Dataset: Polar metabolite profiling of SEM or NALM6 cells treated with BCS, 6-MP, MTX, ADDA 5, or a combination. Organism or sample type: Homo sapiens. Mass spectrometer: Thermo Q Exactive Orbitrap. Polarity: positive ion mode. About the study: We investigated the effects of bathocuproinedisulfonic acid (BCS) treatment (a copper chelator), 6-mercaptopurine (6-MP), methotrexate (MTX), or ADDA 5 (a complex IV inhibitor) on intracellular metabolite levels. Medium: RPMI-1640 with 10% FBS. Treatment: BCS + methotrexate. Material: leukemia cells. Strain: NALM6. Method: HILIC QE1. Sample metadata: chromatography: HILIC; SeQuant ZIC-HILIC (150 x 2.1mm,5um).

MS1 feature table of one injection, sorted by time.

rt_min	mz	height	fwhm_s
12.47	141.051	3.1e4	39
12.50	123.079	3.0e4	13
12.53	161.128	6.0e4	25
12.55	366.066	1.1e5	21
12.55	185.111	6.1e4	56
12.55	439.043	5.3e4	16
12.55	377.118	3.8e4	10
12.64	231.097	4.4e4	10
12.69	136.062	6.0e5	18
12.69	125.084	2.2e5	12
12.69	124.083	1.6e5	8
12.69	76.039	1.1e5	13
12.69	119.085	8.9e4	12
12.69	371.021	7.7e4	16
12.69	440.943	5.6e4	16
12.69	144.102	3.8e4	31
12.69	455.080	3.2e4	12
12.72	128.953	9.5e4	7
12.75	828.420	3.7e4	13
12.77	119.085	9.2e4	15
12.86	83.060	2.0e5	11
12.86	234.982	2.9e4	11
12.88	779.609	4.1e4	34
12.99	136.062	5.6e5	28
12.99	124.083	1.3e5	10
12.99	114.066	9.9e4	26
12.99	779.427	6.2e4	21
12.99	128.953	6.1e4	7
13.05	857.468	8.7e4	11
13.05	347.072	7.4e4	11
13.05	152.056	6.9e4	18
13.05	147.112	6.0e4	7
13.05	779.791	4.3e4	18
13.05	485.219	3.6e4	26
13.13	714.808	4.0e4	23
13.16	714.724	7.4e4	25
13.16	388.022	3.4e4	16
13.21	166.071	6.2e5	7
13.21	184.073	5.1e5	7
13.21	147.076	4.4e5	7
13.21	360.032	3.4e5	13
13.21	304.066	2.7e5	13
13.21	440.943	1.7e5	15
13.21	216.086	1.5e5	7
13.21	104.107	1.4e5	7
13.21	231.097	1.2e5	7
13.21	276.071	1.2e5	10
13.21	258.110	1.1e5	10
13.21	367.134	1.1e5	13
13.21	286.055	9.4e4	10
13.21	665.127	9.1e4	11
13.21	249.108	8.5e4	8
13.21	194.044	7.9e4	13
13.21	258.060	7.0e4	10
13.21	132.102	6.8e4	11
13.21	212.055	6.1e4	10
13.21	215.102	5.5e4	10
13.21	203.066	5.4e4	10
13.21	348.070	4.1e4	13
13.21	173.092	3.9e4	13
13.21	230.113	3.5e4	16
13.21	157.060	3.4e4	10
13.21	208.045	3.3e4	5
13.21	368.164	3.2e4	30
13.21	190.107	3.1e4	25
13.21	240.050	3.0e4	8
13.24	124.082	1.1e5	21
13.27	246.181	1.0e5	21
13.27	779.518	5.1e4	23
13.27	255.097	3.7e4	67
13.29	100.063	1.8e5	13
13.29	366.040	1.1e5	18
13.29	72.068	4.5e4	26
13.32	136.062	5.0e5	10
13.32	83.060	3.5e5	28
13.32	79.021	7.8e4	26
13.32	128.953	6.6e4	16
13.32	84.081	3.9e4	20
13.35	137.103	4.6e5	18
13.35	99.079	3.0e5	13
13.35	130.086	2.4e5	13
13.35	102.055	2.3e5	28
13.35	74.060	8.1e4	21
13.35	734.981	4.9e4	26
13.35	154.123	4.8e4	23
13.35	199.090	3.1e4	28
13.38	709.934	4.5e4	48
13.38	191.076	3.9e4	15
13.51	175.119	6.1e5	5
13.51	75.055	2.1e5	28
13.54	98.071	5.8e5	7
13.54	99.079	3.2e5	7
13.54	76.039	9.1e4	7
13.57	119.085	8.4e4	15
13.62	125.084	1.7e5	7
13.62	371.021	3.1e4	18
13.65	175.107	6.8e4	35
13.65	557.993	3.9e4	23
13.65	266.113	3.2e4	49
13.71	124.090	1.4e5	16
13.71	124.094	4.9e4	15
13.73	366.066	4.7e4	26
13.73	710.078	4.2e4	12
13.76	157.108	4.8e4	7
13.79	100.063	1.7e5	10
13.79	70.065	7.4e4	10
13.79	99.074	3.5e4	7
13.82	99.079	4.7e5	10
13.82	130.097	1.7e5	8
13.82	119.085	1.5e5	21
13.82	114.066	1.5e5	8
13.82	113.963	4.7e4	16
13.82	371.212	4.4e4	7
13.82	128.070	4.3e4	13
13.82	445.177	3.2e4	13
13.84	197.100	6.2e5	25
13.84	125.084	3.1e5	10
13.84	175.127	2.2e5	36
13.84	175.129	9.9e4	26
13.84	175.108	8.4e4	15
13.84	175.134	5.0e4	7
13.84	235.056	4.1e4	25
13.84	325.143	3.2e4	28
13.84	178.159	3.0e4	25
13.92	124.082	1.3e5	31
13.92	175.180	5.9e4	28
13.95	125.084	2.6e5	18
13.95	219.082	2.4e5	25
13.95	207.109	1.4e5	25
13.95	191.113	5.4e4	21
13.95	175.131	4.9e4	39
13.95	229.091	4.3e4	25
13.95	213.074	4.1e4	28
13.95	195.135	3.6e4	7
13.95	112.087	3.1e4	26
13.98	175.125	1.3e5	26
13.98	157.108	6.6e4	23
13.98	253.096	4.4e4	21
13.98	197.001	3.0e4	62
13.98	175.143	3.0e4	13
14.01	179.093	8.0e4	51
14.01	196.119	7.1e4	44
14.01	175.056	5.3e4	25
14.01	178.108	5.1e4	43
14.01	185.118	4.4e4	26
14.03	139.123	6.6e5	23
14.03	184.129	8.7e4	26
14.03	436.222	5.7e4	13
14.03	259.075	3.8e4	15
14.03	114.102	3.5e4	16
14.03	174.087	3.5e4	26
14.03	485.219	3.2e4	13
14.03	171.993	3.2e4	59
14.06	176.116	5.2e5	30
14.06	158.092	5.0e5	26
14.06	184.124	2.8e5	26
14.06	116.070	2.7e5	23
14.06	130.097	2.1e5	11
14.06	203.102	1.9e5	67
14.06	112.112	1.4e5	10
14.06	188.175	1.4e5	97
14.06	129.138	1.3e5	23
14.06	167.103	8.2e4	25
14.06	138.105	6.6e4	28
14.06	138.066	5.8e4	82
14.06	428.036	5.8e4	15
14.06	179.090	5.3e4	23
14.06	194.045	4.9e4	71
14.06	271.095	4.1e4	13
14.06	507.260	3.7e4	12
14.06	122.084	3.3e4	51
14.06	462.361	3.2e4	7
14.09	112.039	2.5e5	18
14.09	128.953	1.7e5	18
14.09	155.092	9.7e4	41
14.09	166.108	3.3e4	39
14.09	425.930	3.3e4	13
14.12	268.103	2.9e4	28
14.14	112.050	4.5e4	76
14.14	99.055	3.4e4	98
14.17	114.066	1.6e5	18
14.17	124.082	1.6e5	25
14.17	81.045	6.0e4	80
14.17	124.124	5.4e4	30
14.17	100.039	3.9e4	15
14.17	103.086	3.7e4	15
14.17	117.066	3.1e4	25
14.20	99.079	5.6e5	13
14.20	76.039	2.1e5	20
14.20	111.066	4.2e4	36
14.23	146.044	5.6e4	169
14.25	183.040	3.2e4	39
14.31	85.039	1.4e5	7
14.31	126.093	5.7e4	26
14.31	126.066	4.9e4	97
14.31	124.050	4.7e4	38
14.34	100.063	2.4e5	48
14.34	72.068	8.3e4	38
14.34	525.280	4.8e4	33
14.34	367.093	3.8e4	33
